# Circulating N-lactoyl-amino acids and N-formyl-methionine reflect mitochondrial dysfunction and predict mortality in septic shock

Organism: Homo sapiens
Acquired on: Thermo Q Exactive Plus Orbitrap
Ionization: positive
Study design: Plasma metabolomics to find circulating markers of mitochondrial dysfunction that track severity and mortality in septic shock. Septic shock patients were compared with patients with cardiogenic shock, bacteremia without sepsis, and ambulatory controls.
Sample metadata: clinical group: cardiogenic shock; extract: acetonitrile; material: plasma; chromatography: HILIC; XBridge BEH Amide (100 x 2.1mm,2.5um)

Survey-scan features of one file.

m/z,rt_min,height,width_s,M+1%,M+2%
146.027,4.57,1.0e5,5,-,-
247.079,4.57,9.8e4,5,-,-
365.055,4.57,9.8e4,5,-,-
253.977,4.57,9.4e4,7,-,-
302.196,4.57,9.0e4,5,-,-
204.044,4.57,8.6e4,6,-,-
134.031,4.57,8.2e4,6,-,-
309.939,4.57,7.9e4,9,-,-
175.071,4.57,7.8e4,6,-,-
240.120,4.57,7.4e4,6,-,-
190.107,4.57,7.4e4,5,-,-
159.065,4.57,7.1e4,6,-,-
448.175,4.57,6.7e4,11,46,-
272.106,4.57,6.5e4,5,-,-
73.076,4.57,6.4e4,29,-,-
195.113,4.57,5.8e4,5,-,-
288.087,4.57,5.8e4,7,-,-
327.983,4.57,5.7e4,7,-,-
284.020,4.57,5.7e4,9,-,-
289.071,4.57,4.8e4,11,-,-
153.066,4.57,4.5e4,7,-,-
243.109,4.57,4.1e4,21,-,-
187.108,4.57,3.9e4,5,-,-
234.087,4.57,3.6e4,12,-,-
105.000,4.57,3.2e4,5,-,-
261.076,4.57,3.1e4,14,-,-
369.895,4.57,2.8e4,5,-,-
281.063,4.57,2.7e4,5,-,-
104.992,4.59,2.3e5,31,-,-
159.149,4.59,1.2e5,5,-,-
196.985,4.59,9.8e4,6,-,-
209.996,4.59,8.4e4,6,-,-
219.026,4.59,6.1e4,7,-,-
311.936,4.59,5.3e4,7,-,-
357.186,4.59,5.3e4,7,-,-
190.008,4.59,4.9e4,5,-,-
239.150,4.61,1.6e5,6,-,-
118.108,4.61,1.2e5,11,-,-
356.141,4.61,7.3e4,13,-,-
382.190,4.63,6.0e5,6,19,-
